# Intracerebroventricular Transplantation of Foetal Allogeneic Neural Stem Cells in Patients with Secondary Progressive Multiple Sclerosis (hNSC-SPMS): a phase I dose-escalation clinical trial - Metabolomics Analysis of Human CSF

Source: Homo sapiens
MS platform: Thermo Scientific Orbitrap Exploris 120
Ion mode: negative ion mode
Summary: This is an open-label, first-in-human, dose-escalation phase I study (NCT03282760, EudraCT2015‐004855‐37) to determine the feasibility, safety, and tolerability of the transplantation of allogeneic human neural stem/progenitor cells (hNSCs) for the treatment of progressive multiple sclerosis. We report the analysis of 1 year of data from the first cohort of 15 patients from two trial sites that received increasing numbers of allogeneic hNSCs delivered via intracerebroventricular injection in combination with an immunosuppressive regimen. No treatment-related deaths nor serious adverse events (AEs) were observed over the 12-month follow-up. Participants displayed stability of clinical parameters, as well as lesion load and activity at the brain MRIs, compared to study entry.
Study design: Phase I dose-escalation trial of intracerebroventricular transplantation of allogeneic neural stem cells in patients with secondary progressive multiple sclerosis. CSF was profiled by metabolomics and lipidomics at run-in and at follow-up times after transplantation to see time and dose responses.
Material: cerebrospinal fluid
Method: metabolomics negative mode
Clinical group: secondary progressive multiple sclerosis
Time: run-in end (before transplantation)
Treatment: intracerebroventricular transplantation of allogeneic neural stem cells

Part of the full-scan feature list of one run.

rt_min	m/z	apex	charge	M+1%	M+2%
0.77	247.985	5.0e5	-	-	-
0.77	599.457	4.7e5	-	-	-
0.77	696.932	3.3e5	-	-	-
0.77	787.928	3.3e5	-	-	-
0.77	835.911	3.2e5	-	-	-
0.77	712.906	3.2e5	-	-	-
0.77	851.884	3.0e5	-	-	-
0.77	468.945	3.0e5	-	-	-
0.77	802.896	2.8e5	-	-	-
0.77	631.433	2.7e5	-	-	-
0.77	754.438	2.6e5	-	-	-
0.77	656.911	2.6e5	-	-	-
0.77	856.945	2.4e5	-	-	-
0.77	842.888	2.3e5	-	-	-
0.77	790.945	2.2e5	-	-	-
0.77	885.961	2.1e5	-	-	-
0.77	710.480	1.9e5	-	-	-
0.77	834.844	1.8e5	-	-	-
0.77	494.995	1.8e5	-	-	-
0.77	795.439	1.6e5	-	-	-
0.77	618.951	1.1e6	-	-	-
0.77	802.953	9.7e5	-	-	-
0.77	610.936	8.1e5	-	-	-
0.77	671.933	7.5e5	-	-	-
0.77	590.968	7.3e5	-	-	-
0.77	728.880	5.5e5	1	27	-
0.77	662.909	5.5e5	-	-	-
0.77	683.914	4.7e5	-	-	-
0.77	655.959	4.1e5	-	-	-
0.77	664.925	3.9e5	-	-	-
0.77	607.472	3.8e5	-	-	-
0.77	100.010	3.6e5	-	-	-
0.77	734.442	3.0e5	-	-	-
0.77	675.898	2.6e5	-	-	-
0.77	603.928	2.5e5	-	-	-
0.77	582.922	2.4e5	-	-	-
0.77	577.921	2.2e5	-	-	-
0.77	861.917	1.9e5	-	-	-
0.77	487.931	1.6e5	-	-	-
0.78	622.916	1.0e6	-	-	-
0.78	589.930	6.2e5	-	-	-
0.78	569.934	6.2e5	-	-	-
0.78	908.918	5.0e5	-	-	-
0.78	626.937	4.7e5	-	-	-
0.78	573.956	4.6e5	-	-	-
0.78	765.917	4.1e5	-	-	-
0.78	661.970	3.5e5	-	-	-
0.78	618.923	3.2e5	-	-	-
0.78	749.944	2.5e5	-	-	-
0.78	650.899	2.1e5	-	-	-
0.78	597.917	2.1e5	-	-	-
0.78	830.880	2.0e5	-	-	-
0.78	832.896	1.9e5	-	-	-
0.78	721.920	1.6e5	-	-	-
0.78	826.858	1.3e5	-	-	-
0.78	651.937	1.0e6	1	51	-
0.78	558.961	5.8e5	-	-	-
0.78	524.996	4.9e5	-	-	-
0.78	640.964	4.4e5	-	-	-
0.78	757.901	3.5e5	-	-	-
0.78	581.914	3.3e5	-	-	-
0.78	227.101	3.1e5	-	-	-
0.78	562.926	2.8e5	-	-	-
0.78	638.919	2.4e5	-	-	-
0.78	876.913	2.2e5	-	-	-
0.78	791.895	2.1e5	-	-	-
0.78	894.902	2.1e5	-	-	-
0.78	722.966	2.1e5	-	-	-
0.78	732.902	2.0e5	-	-	-
0.78	775.947	1.9e5	-	-	-
0.78	580.468	1.9e5	-	-	-
0.78	470.988	1.8e5	-	-	-
0.78	127.038	1.8e5	-	-	-
0.78	806.890	1.8e5	-	-	-
0.78	615.908	1.8e5	-	-	-
0.78	806.987	1.7e5	-	-	-
0.78	693.918	1.6e5	-	-	-
0.78	641.465	1.6e5	-	-	-
0.78	537.450	1.6e5	-	-	-
0.78	553.037	1.4e5	-	-	-
0.78	114.025	1.2e5	-	-	-
0.79	685.931	5.8e5	-	-	-
0.79	635.991	4.7e5	-	-	-
0.79	724.915	4.5e5	-	-	-
0.79	615.991	4.3e5	-	-	-
0.79	570.942	4.2e5	-	-	-
0.79	884.900	3.2e5	-	-	-
0.79	578.451	3.1e5	-	-	-
0.79	701.456	2.8e5	-	-	-
0.79	689.475	2.1e5	-	-	-
0.79	619.954	2.0e5	-	-	-
0.79	852.892	1.6e5	-	-	-
0.79	607.974	1.6e5	-	-	-
0.79	765.888	1.5e5	-	-	-
0.79	212.090	1.4e5	-	-	-
0.79	265.017	1.2e5	-	-	-
0.79	630.932	6.9e5	-	-	-
0.79	733.940	6.4e5	1	44	-
0.79	591.947	5.5e5	-	-	-
0.79	794.938	5.0e5	-	-	-
0.79	827.923	4.2e5	-	-	-
0.79	647.944	4.1e5	-	-	-
0.79	700.925	3.3e5	-	-	-
0.79	676.963	3.2e5	-	-	-
0.79	729.975	3.0e5	-	-	-
0.79	782.957	3.0e5	-	-	-
0.79	716.900	2.8e5	-	-	-
0.79	736.896	2.7e5	-	-	-
0.79	778.935	2.6e5	-	-	-
0.79	900.875	2.4e5	-	-	-
0.79	763.965	2.4e5	-	-	-
0.79	897.946	1.8e5	-	-	-
0.79	587.953	1.6e5	-	-	-
0.79	814.906	1.5e5	-	-	-
0.79	769.881	1.5e5	-	-	-
0.79	631.911	1.5e5	-	-	-
0.79	750.893	1.4e5	-	-	-
0.79	902.919	1.2e5	-	-	-
0.79	704.919	1.3e6	-	-	-
0.79	627.976	1.2e6	-	-	-
0.79	844.964	1.1e6	-	-	-
0.79	700.954	8.5e5	-	-	-
0.79	712.935	6.8e5	-	-	-
0.79	753.936	6.0e5	-	-	-
0.79	741.956	5.5e5	-	-	-
0.79	839.905	4.7e5	-	-	-
0.79	798.903	4.4e5	1	42	-
0.79	688.945	4.4e5	-	-	-
0.79	672.971	4.0e5	-	-	-
0.79	815.943	4.0e5	-	-	-
0.79	681.460	3.9e5	-	-	-
0.79	594.961	3.5e5	-	-	-
0.79	546.474	3.5e5	2	41	-
0.79	648.474	3.5e5	-	-	-
0.79	966.959	3.4e5	-	-	-
0.79	635.963	3.2e5	-	-	-
0.79	708.941	3.2e5	-	-	-
0.79	693.440	3.1e5	1	67	-
0.79	835.939	2.9e5	-	-	-
0.79	741.928	2.7e5	-	-	-
0.79	642.912	2.7e5	-	-	-
0.79	722.461	2.5e5	-	-	-
0.79	553.960	2.4e5	-	-	-
0.79	808.935	2.4e5	-	-	-
0.79	517.453	2.4e5	-	-	-
0.79	770.949	2.4e5	-	-	-
0.79	847.921	2.4e5	-	-	-
0.79	794.910	2.4e5	-	-	-
0.79	505.473	2.2e5	-	-	-
0.79	746.422	2.0e5	-	-	-
0.79	760.885	1.9e5	-	-	-
0.79	725.417	1.9e5	-	-	-
0.79	695.894	1.8e5	-	-	-
0.79	225.024	1.7e5	-	-	-
0.79	676.905	1.7e5	-	-	-
0.79	873.898	1.6e5	-	-	-
0.79	113.993	1.4e5	-	-	-
0.79	716.042	1.4e5	-	-	-
0.79	554.490	1.3e5	-	-	-
0.80	668.977	6.8e5	-	-	-
0.80	320.997	6.5e5	-	-	-
0.80	729.946	3.2e5	-	-	-
0.80	782.930	3.1e5	-	-	-
0.80	619.453	3.0e5	-	-	-
0.80	767.934	2.7e5	-	-	-
0.80	880.906	2.5e5	-	-	-
0.80	779.915	2.5e5	-	-	-
0.80	717.966	1.7e5	-	-	-
0.80	912.952	1.2e5	-	-	-
0.80	746.928	3.1e5	-	-	-
0.80	761.923	2.7e5	-	-	-
0.80	818.870	2.7e5	-	-	-
0.80	720.893	2.6e5	-	-	-
0.80	802.926	1.7e5	-	-	-
0.80	766.419	1.7e5	-	-	-
0.81	768.873	2.3e5	-	-	-
0.81	630.903	1.8e5	-	-	-
0.81	494.949	1.7e5	-	-	-
0.81	614.929	3.8e5	-	-	-
0.81	638.890	2.2e5	-	-	-
0.81	609.898	1.7e5	-	-	-
0.81	560.909	1.6e5	-	-	-
0.81	127.038	9.7e4	-	-	-
0.82	540.913	6.4e5	1	24	-
0.82	156.991	6.3e5	-	-	-
0.82	262.955	6.0e5	-	-	-
0.82	344.958	5.7e5	-	-	-
0.82	466.954	4.3e5	-	-	-
0.82	532.926	3.1e5	-	-	-
0.82	686.870	2.9e5	-	-	-
0.82	542.929	2.3e5	-	-	-
0.82	572.918	2.2e5	-	-	-
0.82	556.887	2.0e5	-	-	-
0.82	752.841	1.8e5	-	-	-
0.82	744.854	1.8e5	-	-	-
0.82	412.946	1.4e5	-	-	-
0.82	386.943	1.3e5	-	-	-
0.82	114.980	1.2e5	-	-	-
0.82	330.943	1.1e5	-	-	-
0.82	600.913	1.1e5	-	-	-
